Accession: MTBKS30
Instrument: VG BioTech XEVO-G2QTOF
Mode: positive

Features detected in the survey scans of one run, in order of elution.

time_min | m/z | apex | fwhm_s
3.92 | 514.145 | 6.6e2 | 3
3.92 | 579.203 | 6.2e2 | 1
3.92 | 321.148 | 4.4e2 | 1
3.92 | 766.314 | 9.1e2 | 1
3.92 | 429.165 | 9.1e2 | 1
3.92 | 606.276 | 8.0e2 | 2
3.93 | 969.339 | 4.2e2 | 1
3.93 | 225.167 | 1.1e3 | 3
3.93 | 662.245 | 7.6e2 | 3
3.93 | 1182.464 | 4.5e2 | 1
3.93 | 766.296 | 7.6e2 | 1
3.93 | 588.278 | 4.3e2 | 1
3.93 | 1180.476 | 9.9e2 | 1
3.93 | 627.176 | 8.9e2 | 2
3.93 | 767.313 | 7.1e2 | 3
3.93 | 630.208 | 6.6e2 | 1
3.93 | 429.170 | 8.1e2 | 2
3.93 | 625.282 | 6.1e2 | 1
3.94 | 1180.460 | 1.4e3 | 2
3.94 | 768.328 | 1.3e3 | 3
3.94 | 476.200 | 8.2e2 | 1
3.94 | 769.318 | 4.4e2 | 2
3.95 | 571.220 | 9.1e2 | 2
3.95 | 625.294 | 4.5e2 | 1
3.95 | 576.275 | 4.4e2 | 1
3.95 | 370.242 | 7.9e2 | 2
3.95 | 662.250 | 6.0e2 | 2
3.95 | 225.168 | 7.4e2 | 2
3.95 | 483.205 | 7.2e2 | 3
3.95 | 769.331 | 5.7e2 | 2
3.95 | 363.141 | 1.3e3 | 3
3.95 | 223.132 | 1.0e3 | 2
3.95 | 889.305 | 4.9e2 | 1
3.96 | 578.324 | 7.2e2 | 0
3.96 | 586.176 | 6.0e2 | 1
3.96 | 435.165 | 5.1e2 | 3
3.96 | 149.132 | 8.5e2 | 2
3.96 | 571.212 | 8.6e2 | 2
3.96 | 583.327 | 4.8e2 | 3
3.96 | 135.081 | 4.4e2 | 1
3.97 | 163.132 | 9.2e2 | 2
3.97 | 834.285 | 5.2e2 | 3
3.97 | 253.144 | 9.3e2 | 3
3.97 | 253.142 | 8.2e2 | 1
3.97 | 834.272 | 5.3e2 | 2
3.97 | 372.207 | 6.1e2 | 1
3.97 | 583.321 | 4.5e2 | 1
3.97 | 664.208 | 5.0e2 | 3
3.98 | 889.291 | 5.7e2 | 1
3.98 | 235.134 | 5.6e2 | 2
3.98 | 173.132 | 6.8e2 | 6
3.99 | 158.004 | 5.9e2 | 1
3.99 | 633.216 | 7.7e2 | 3
3.99 | 206.081 | 5.5e2 | 4
3.99 | 651.215 | 6.9e2 | 1
3.99 | 651.232 | 1.4e3 | 4
4.00 | 321.145 | 6.9e2 | 1
4.00 | 343.081 | 5.2e2 | 3
4.00 | 535.260 | 4.4e2 | 0
4.00 | 537.293 | 4.5e2 | 1
4.00 | 544.162 | 6.5e2 | 1
4.01 | 544.157 | 5.1e2 | 3
4.01 | 651.244 | 9.2e2 | 1
4.01 | 435.124 | 6.7e2 | 1
4.01 | 449.115 | 5.0e2 | 1
4.01 | 636.258 | 4.6e2 | 1
4.01 | 151.111 | 7.2e2 | 2
4.01 | 551.261 | 4.5e2 | 3
4.01 | 417.157 | 7.2e2 | 2
4.01 | 287.056 | 7.0e2 | 3
4.01 | 629.152 | 6.3e2 | 2
4.01 | 653.252 | 5.8e2 | 1
4.01 | 226.177 | 4.6e2 | 1
4.01 | 583.158 | 9.2e2 | 2
4.01 | 571.224 | 7.7e2 | 1
4.01 | 636.249 | 5.9e2 | 1
4.02 | 303.052 | 5.6e2 | 2
4.02 | 435.136 | 4.7e2 | 1
4.02 | 571.215 | 9.3e2 | 2
4.02 | 158.958 | 5.1e2 | 1
4.02 | 219.102 | 9.4e2 | 2
4.02 | 499.142 | 4.9e2 | 3
4.02 | 579.204 | 7.1e2 | 1
4.02 | 449.102 | 6.7e2 | 2
4.02 | 158.002 | 5.7e2 | 2
4.02 | 417.164 | 5.2e2 | 1
4.03 | 465.098 | 6.5e2 | 1
4.03 | 163.148 | 5.7e2 | 2
4.03 | 777.284 | 4.4e2 | 1
4.03 | 649.207 | 4.2e2 | 1
4.03 | 654.250 | 5.1e2 | 2
4.03 | 611.154 | 4.6e2 | 1
4.03 | 632.213 | 4.3e2 | 1
4.04 | 903.252 | 4.2e2 | 1
4.04 | 516.187 | 1.4e3 | 4
4.04 | 227.165 | 1.0e3 | 3
4.04 | 649.221 | 4.7e2 | 1
4.04 | 158.961 | 9.1e2 | 12
4.04 | 219.099 | 5.7e2 | 1
4.04 | 578.317 | 5.4e2 | 0
4.04 | 151.111 | 5.3e2 | 1
4.04 | 611.170 | 5.3e2 | 1
4.04 | 653.255 | 6.1e2 | 1
4.05 | 447.183 | 6.3e2 | 2
4.05 | 503.251 | 1.4e3 | 2
4.05 | 449.102 | 9.6e2 | 1
4.05 | 534.271 | 5.6e2 | 0
4.05 | 664.205 | 8.7e2 | 2
4.05 | 175.148 | 6.4e2 | 2
4.05 | 648.201 | 7.0e2 | 1
4.05 | 572.272 | 5.3e2 | 4
4.05 | 158.000 | 4.9e2 | 1
4.05 | 653.243 | 4.3e2 | 1
4.06 | 158.004 | 4.5e2 | 1
4.06 | 196.140 | 4.2e2 | 2
4.07 | 666.223 | 1.3e3 | 2
4.07 | 301.032 | 1.1e3 | 1
4.07 | 289.071 | 9.2e2 | 2
4.07 | 207.139 | 5.9e2 | 5
4.07 | 572.266 | 5.2e2 | 1
4.07 | 302.043 | 4.4e2 | 1
4.08 | 441.156 | 4.2e2 | 1
4.08 | 301.037 | 5.8e2 | 1
4.08 | 227.164 | 8.2e2 | 3
4.08 | 224.136 | 5.0e2 | 3
4.08 | 452.125 | 4.9e2 | 1
4.08 | 607.270 | 4.8e2 | 1
4.09 | 477.193 | 1.2e3 | 1
4.09 | 314.138 | 6.4e2 | 1
4.10 | 182.190 | 1.1e3 | 5
4.10 | 110.019 | 4.7e2 | 1
4.10 | 924.290 | 9.4e2 | 1
4.10 | 625.175 | 6.7e2 | 4
4.11 | 534.273 | 5.1e2 | 2
4.11 | 607.277 | 9.4e2 | 2
4.11 | 193.158 | 6.4e2 | 2
4.11 | 535.274 | 7.4e2 | 2
4.11 | 625.187 | 6.1e2 | 1
4.11 | 899.236 | 4.8e2 | 2
4.12 | 534.259 | 6.3e2 | 2
4.12 | 924.299 | 4.7e2 | 1
4.12 | 899.206 | 9.0e2 | 2
4.12 | 173.132 | 8.5e2 | 2
4.12 | 110.020 | 6.0e2 | 5
4.12 | 285.042 | 4.7e2 | 1
4.12 | 571.218 | 1.3e3 | 2
4.12 | 579.321 | 7.9e2 | 2
4.12 | 579.329 | 4.9e2 | 2
4.13 | 373.222 | 6.0e2 | 1
4.13 | 447.102 | 4.9e2 | 2
4.13 | 227.165 | 4.6e2 | 2
4.13 | 899.218 | 1.0e3 | 1
4.13 | 135.080 | 4.5e2 | 2
4.13 | 134.104 | 7.0e2 | 2
4.13 | 447.093 | 6.8e2 | 6
4.13 | 452.131 | 6.0e2 | 1
4.13 | 289.063 | 4.7e2 | 2
4.13 | 149.133 | 6.3e2 | 3
4.14 | 149.130 | 4.2e2 | 2
4.14 | 981.340 | 8.5e2 | 1
4.14 | 534.256 | 6.0e2 | 1
4.14 | 285.043 | 5.6e2 | 1
4.14 | 578.335 | 8.2e2 | 1
4.14 | 648.211 | 4.7e2 | 1
4.14 | 578.321 | 1.2e3 | 1
4.14 | 195.137 | 5.2e2 | 1
4.15 | 285.039 | 5.4e2 | 3
4.15 | 534.273 | 4.2e2 | 1
4.15 | 899.240 | 4.2e2 | 1
4.15 | 667.230 | 8.3e2 | 4
4.15 | 372.211 | 7.3e2 | 1
4.15 | 193.160 | 5.5e2 | 2
4.15 | 304.051 | 5.3e2 | 2
4.15 | 448.103 | 6.1e2 | 3
4.16 | 625.163 | 6.6e2 | 2
4.16 | 447.101 | 4.9e2 | 2
4.16 | 175.149 | 6.7e2 | 4
4.16 | 664.198 | 5.0e2 | 2
4.16 | 620.249 | 4.2e2 | 2
4.19 | 158.002 | 5.4e2 | 5
4.19 | 653.158 | 4.7e2 | 3
4.19 | 163.039 | 6.4e2 | 2
4.19 | 595.173 | 7.5e2 | 2
4.19 | 576.268 | 1.1e3 | 2
4.19 | 613.198 | 7.1e2 | 2
4.19 | 205.123 | 6.6e2 | 4
4.19 | 668.241 | 6.4e2 | 3
4.19 | 706.222 | 5.6e2 | 1
4.19 | 177.055 | 5.4e2 | 3
4.19 | 667.212 | 4.7e2 | 1
4.20 | 613.185 | 5.0e2 | 1
4.20 | 221.155 | 8.6e2 | 3
4.20 | 130.966 | 4.3e2 | 3
4.20 | 508.217 | 4.7e2 | 1
4.21 | 595.165 | 6.2e2 | 1
4.21 | 233.122 | 4.8e2 | 1
4.21 | 210.161 | 4.5e2 | 2
4.21 | 775.278 | 4.4e2 | 3
4.21 | 706.217 | 5.7e2 | 1
4.21 | 1011.389 | 4.8e2 | 1
